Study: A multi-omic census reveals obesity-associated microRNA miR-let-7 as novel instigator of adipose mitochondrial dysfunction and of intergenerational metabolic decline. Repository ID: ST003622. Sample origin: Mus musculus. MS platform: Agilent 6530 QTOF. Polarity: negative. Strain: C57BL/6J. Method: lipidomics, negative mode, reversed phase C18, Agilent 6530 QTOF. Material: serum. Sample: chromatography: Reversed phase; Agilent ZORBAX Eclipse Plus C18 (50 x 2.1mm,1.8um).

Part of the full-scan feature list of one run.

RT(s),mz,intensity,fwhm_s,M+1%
371,1005.615,1.2e3,10,-
371,202.032,1.2e3,6,-
371,595.539,1.6e3,7,-
371,253.140,1.1e3,12,-
371,1087.617,1.1e3,11,-
372,1011.632,3.0e3,10,43
372,906.624,2.5e3,9,66
372,203.030,1.7e3,40,-
372,529.460,1.4e3,45,-
372,297.084,1.1e3,7,-
372,1092.632,2.8e3,10,66
372,772.585,2.0e3,10,-
372,822.583,1.9e3,11,50
372,563.461,1.6e3,7,34
372,667.514,1.2e3,19,-
373,1086.616,1.8e3,9,-
373,828.649,1.2e3,7,-
373,101.003,2.3e3,38,-
373,832.595,1.7e3,6,-
373,1168.616,1.5e3,11,-
373,1174.631,1.3e3,12,73
373,1034.650,1.3e3,3,-
374,1004.612,2.2e3,9,-
374,852.615,1.7e3,8,52
374,900.598,1.7e3,24,-
374,964.624,1.3e3,9,54
374,773.591,1.2e3,9,-
374,850.599,1.2e3,9,57
374,223.181,1.1e3,4,-
374,221.005,1.3e3,10,-
374,953.656,1.2e3,3,-
374,292.032,1.2e3,7,-
375,769.559,2.4e3,7,34
375,952.665,2.3e3,6,-
375,511.351,1.6e3,18,-
375,1033.681,1.2e3,8,-
375,197.050,2.4e3,28,-
376,951.676,3.1e3,8,-
376,305.163,1.3e3,6,-
376,1250.620,1.1e3,10,-
376,830.627,2.0e3,10,-
377,878.627,2.9e3,8,56
377,300.011,1.5e3,61,-
377,580.396,1.1e3,30,-
377,489.384,1.1e3,14,-
377,796.628,1.1e3,3,50
377,219.009,1.1e3,10,-
377,340.128,1.5e3,11,-
378,422.132,2.3e3,25,-
378,283.036,1.6e3,9,-
378,466.310,1.4e3,52,-
378,464.015,1.2e3,34,-
378,365.033,1.1e3,12,-
378,285.182,2.5e3,32,-
379,463.376,1.8e3,16,-
379,786.644,1.5e3,8,-
379,423.143,1.2e3,9,-
379,321.001,1.2e3,7,-
379,936.630,1.1e3,8,-
380,224.026,3.2e3,40,-
380,790.592,2.2e3,7,53
380,401.136,1.5e3,8,-
380,482.151,1.3e3,59,-
380,382.012,1.2e3,50,-
380,417.035,1.1e3,22,-
381,113.072,2.7e3,19,-
381,113.989,1.8e3,24,-
381,520.914,1.3e3,3,-
381,247.170,1.6e3,6,-
381,448.998,1.3e3,2,-
381,233.033,1.2e3,4,-
382,217.121,1.9e3,4,-
382,430.157,1.2e3,33,-
382,822.631,1.1e3,5,70
382,291.191,3.0e3,3,-
382,808.547,2.3e3,7,49
382,1085.720,2.0e3,6,73
382,824.624,2.0e3,6,-
382,939.670,1.6e3,7,-
382,1102.559,1.3e3,7,74
383,1020.555,2.9e3,7,58
383,939.661,1.8e3,6,-
383,940.629,1.5e3,2,-
383,1014.545,1.1e3,7,-
384,792.566,1.8e3,8,-
384,910.532,1.1e3,8,-
384,886.558,1.5e3,6,-
384,900.660,1.1e3,17,62
385,914.551,2.9e3,5,-
385,481.426,2.1e3,14,-
385,915.572,1.7e3,5,-
385,819.613,1.5e3,12,63
385,219.006,1.2e3,19,-
385,941.602,1.2e3,3,-
385,454.120,1.1e3,19,-
385,174.003,1.6e3,24,-
385,884.633,1.5e3,22,63
385,202.036,1.1e3,3,-
386,996.556,2.3e3,7,63
386,862.616,1.3e3,4,-
386,1078.556,1.2e3,7,61
386,810.564,2.5e3,7,53
386,1092.665,1.3e3,3,-
386,892.593,1.2e3,7,-
387,353.205,2.1e3,71,-
387,852.631,1.7e3,7,50
387,283.037,1.5e3,6,-
387,892.582,1.2e3,8,-
387,812.656,1.2e3,6,-
387,160.061,1.2e3,21,-
387,888.567,1.1e3,8,-
387,818.633,3.0e3,3,-
387,531.441,1.6e3,8,35
387,284.267,1.5e3,53,-
388,545.455,3.2e3,7,39
388,309.176,2.3e3,16,-
388,423.145,1.3e3,13,-
388,171.133,1.1e3,6,-
388,912.547,1.1e3,5,-
388,1022.571,2.8e3,7,57
388,353.209,1.7e3,7,-
388,777.784,1.3e3,7,-
389,291.199,2.8e3,50,-
389,930.639,1.4e3,9,-
389,160.975,1.1e3,20,-
389,626.568,2.0e3,12,-
389,916.571,1.8e3,7,68
389,1104.579,1.6e3,8,50
389,998.566,1.6e3,8,68
389,770.574,1.1e3,3,68
389,1118.668,1.1e3,9,-
390,277.185,2.7e3,29,-
390,358.997,1.9e3,27,-
390,288.026,1.4e3,5,-
390,721.572,1.4e3,7,-
390,600.511,1.2e3,7,-
390,670.574,1.1e3,8,-
390,800.564,2.0e3,7,66
390,643.550,1.4e3,7,-
390,1037.638,1.1e3,7,-
391,101.003,2.3e3,6,-
391,1036.645,2.0e3,9,47
391,223.140,1.8e3,5,-
391,225.009,1.8e3,13,-
391,171.097,1.5e3,8,-
391,287.994,1.5e3,6,-
391,957.666,1.2e3,9,56
391,422.135,2.6e3,34,-
391,818.610,2.2e3,7,-
392,321.003,1.3e3,10,-
392,878.648,2.7e3,7,64
392,956.661,2.3e3,7,-
392,401.137,1.5e3,29,-
392,794.569,1.2e3,12,50
392,311.169,1.2e3,21,-
393,924.671,3.1e3,8,58
393,746.548,2.7e3,7,45
393,563.465,1.6e3,8,-
393,221.003,1.4e3,22,-
393,155.028,1.1e3,3,-
393,932.692,1.1e3,11,69
393,490.281,1.1e3,31,-
393,770.570,1.2e3,7,-
393,942.638,1.1e3,4,-
394,978.643,1.9e3,7,64
394,802.576,1.9e3,8,-
394,319.231,1.5e3,48,-
394,722.553,1.4e3,7,-
395,581.431,2.6e3,8,-
396,821.626,1.8e3,7,69
396,1091.683,1.7e3,8,82
396,1003.659,1.7e3,8,-
396,1085.667,1.5e3,6,60
396,1173.685,1.4e3,6,63
396,456.996,1.9e3,57,-
396,221.155,1.3e3,8,-
396,583.435,1.2e3,3,-
396,212.099,1.1e3,20,-
396,803.579,1.1e3,7,-
397,591.462,1.3e3,6,-
397,283.037,1.8e3,3,-
397,771.632,1.8e3,9,49
397,1004.661,1.1e3,9,-
398,277.184,2.5e3,65,-
398,171.097,1.6e3,4,-
398,309.178,2.1e3,9,-
398,628.536,1.1e3,8,-
399,914.650,2.3e3,3,-
399,723.527,1.4e3,5,59
399,926.676,1.3e3,8,-
399,804.612,1.8e3,8,55
399,704.560,1.8e3,6,-
399,970.712,1.5e3,12,71
399,719.527,1.5e3,7,-
399,943.676,1.4e3,10,-
399,875.681,1.2e3,8,-
399,1119.700,1.1e3,13,-
400,283.033,2.0e3,23,-
400,859.668,1.4e3,4,-
400,511.349,1.2e3,23,-
400,930.656,1.2e3,12,-
400,699.521,2.0e3,7,48
400,195.083,1.5e3,4,-
400,911.663,1.2e3,7,-
400,743.530,1.2e3,3,66
401,860.670,2.5e3,3,-
401,285.182,2.3e3,30,-
401,1029.679,2.2e3,8,69
401,1111.682,2.1e3,7,61
401,942.682,1.9e3,6,-
401,1199.701,1.9e3,9,72
401,337.233,1.8e3,24,-
401,836.634,1.6e3,9,-
401,1193.686,1.6e3,9,-
401,890.682,1.4e3,11,42
401,914.659,2.1e3,8,59
401,770.620,1.5e3,4,-
401,1275.687,1.2e3,6,70
401,1281.705,1.1e3,9,83
401,838.634,1.1e3,13,-
402,797.652,3.1e3,8,-
402,910.659,2.2e3,9,-
402,217.163,1.1e3,4,-
402,179.057,2.5e3,30,-
402,101.002,1.9e3,6,-
402,294.179,1.5e3,36,-
402,234.976,1.1e3,27,-
403,1117.699,3.3e3,8,74
403,788.561,1.7e3,8,71
403,309.175,2.1e3,12,-
403,340.125,1.9e3,43,-
403,417.035,1.2e3,17,-
404,269.091,1.8e3,9,-
404,155.003,1.9e3,7,-
404,936.675,1.6e3,8,-
404,650.571,1.4e3,7,52
404,297.084,1.3e3,34,-
405,400.147,3.0e3,69,-
405,341.111,2.9e3,69,-
405,802.637,1.1e3,2,-
405,916.698,1.1e3,6,-
405,520.909,1.1e3,15,-
405,908.655,2.8e3,7,54
405,862.653,2.5e3,8,68
405,940.670,2.4e3,8,-
405,886.691,2.3e3,7,59
405,968.699,1.9e3,7,63
405,764.560,1.4e3,7,53
406,832.648,2.1e3,12,-
406,359.002,1.3e3,10,-
406,889.675,1.2e3,8,-
406,810.560,1.1e3,6,-
406,724.568,1.6e3,9,-
406,253.035,1.6e3,3,-
407,790.574,2.2e3,8,-
407,499.171,2.0e3,55,-
407,423.143,1.3e3,14,-
407,760.562,1.1e3,7,69
407,160.978,1.1e3,3,-
407,667.604,1.1e3,12,-
407,610.575,1.8e3,9,38
407,118.970,1.1e3,4,-
407,646.551,1.1e3,7,-
408,725.568,1.2e3,6,-
408,912.667,1.4e3,6,54
408,470.035,1.1e3,47,-
409,233.030,1.6e3,23,-
409,311.169,1.2e3,17,-
409,791.577,1.2e3,8,-
409,867.663,1.2e3,6,-
409,202.032,1.2e3,23,-
409,666.602,2.1e3,11,-
409,812.581,1.8e3,7,60
409,983.011,1.4e3,56,-
409,454.118,1.4e3,15,-
409,430.157,1.2e3,32,-
410,321.006,1.3e3,17,-
410,113.072,2.7e3,23,-
410,638.571,1.7e3,7,59
411,676.587,1.7e3,6,-
411,477.391,1.6e3,12,34
411,325.184,1.1e3,11,-
411,875.661,3.2e3,11,-
411,676.582,1.8e3,6,-
411,766.575,1.4e3,9,58
412,225.007,1.6e3,6,-
412,335.036,1.4e3,14,-
412,417.035,1.1e3,7,-
413,421.157,2.5e3,52,-
413,160.059,1.1e3,7,-
413,376.102,2.2e3,40,-
413,876.660,1.3e3,20,-
413,223.185,1.1e3,2,-
414,101.003,2.1e3,11,-
414,623.572,2.1e3,8,43
414,422.134,2.1e3,5,-
414,335.031,1.4e3,12,-
414,403.006,1.3e3,33,-
414,475.208,1.1e3,13,-
414,219.006,1.3e3,15,-
415,337.232,1.7e3,13,-
415,397.227,1.2e3,37,-
415,956.676,1.1e3,3,-
415,309.176,2.2e3,7,-
416,297.246,1.2e3,2,-
417,362.982,1.2e3,22,-
417,1023.695,1.5e3,11,74
418,903.696,3.0e3,6,-
418,664.584,1.1e3,7,-
418,941.690,3.2e3,9,-
418,422.133,1.9e3,4,-
418,253.032,1.6e3,23,-
418,423.143,1.2e3,6,-
419,858.661,1.9e3,8,-
419,911.672,1.1e3,8,75
419,906.663,1.4e3,11,58
420,1173.760,1.9e3,7,82
420,841.636,1.6e3,8,-
420,904.694,1.9e3,9,55
421,882.661,1.8e3,15,-
421,944.640,1.7e3,8,48
421,850.651,1.4e3,9,65
421,195.085,1.4e3,10,-
421,221.000,1.5e3,18,-
421,816.677,1.3e3,7,-
422,754.575,2.0e3,8,-
422,223.140,1.8e3,6,-
422,885.688,1.2e3,13,-
423,867.650,1.4e3,8,-
423,936.677,1.3e3,10,76
424,884.578,2.4e3,7,59
424,812.662,2.4e3,7,56
424,121.031,2.0e3,162,-
424,884.665,1.6e3,8,-
424,755.578,1.2e3,7,-
424,121.033,1.4e3,7,-
425,283.037,1.6e3,8,-
425,860.580,2.4e3,6,59
425,677.524,2.0e3,5,-
425,653.491,1.7e3,7,-
425,409.401,1.3e3,9,-
425,725.536,1.2e3,9,-
426,287.993,1.5e3,4,-
426,745.548,1.2e3,6,49
426,309.175,2.3e3,59,-
426,283.033,1.6e3,4,-
426,655.603,1.5e3,5,-
426,409.404,1.4e3,18,-
426,269.245,1.4e3,16,-
426,337.228,1.3e3,9,-
426,335.035,1.2e3,7,-
427,716.596,1.9e3,8,-
427,838.593,1.5e3,8,47
427,195.087,1.4e3,8,-
427,678.535,1.1e3,4,-
427,795.618,1.1e3,14,-
427,311.169,1.5e3,16,-
427,382.012,1.2e3,11,-
427,155.028,1.1e3,11,-
428,101.003,2.0e3,15,-
428,738.586,1.2e3,8,51
428,470.029,1.2e3,6,-
428,613.003,1.1e3,22,-
428,223.181,1.1e3,8,-
428,684.612,2.1e3,7,47
428,828.596,1.9e3,6,-
428,794.614,1.8e3,11,-
428,880.665,1.5e3,7,59
429,160.060,1.1e3,13,-
430,223.140,1.9e3,2,-
430,160.975,1.6e3,29,-
430,682.615,1.5e3,9,-
430,283.031,1.5e3,3,-
430,624.589,1.4e3,7,-
430,944.600,1.3e3,6,-
430,288.022,1.2e3,5,-
430,592.567,2.4e3,6,46
430,695.628,2.2e3,8,60
430,1026.596,1.2e3,8,66
431,706.562,2.4e3,7,47
431,690.592,1.2e3,6,-
431,234.975,1.1e3,15,-
432,217.121,2.2e3,22,-
432,101.000,2.0e3,4,-
432,353.201,1.8e3,3,-
432,1197.756,1.4e3,10,90
432,234.978,1.2e3,17,-
432,297.084,1.1e3,19,-
432,179.057,1.6e3,15,-
432,319.230,1.2e3,51,-
433,347.146,1.1e3,2,-
434,499.170,1.9e3,41,-
434,155.007,1.9e3,6,-
434,225.013,1.3e3,11,-
434,382.015,1.1e3,6,-
434,710.628,2.6e3,9,37
434,353.207,1.5e3,5,-
435,572.432,1.8e3,7,46
435,283.037,1.7e3,6,-
435,150.999,1.4e3,31,-
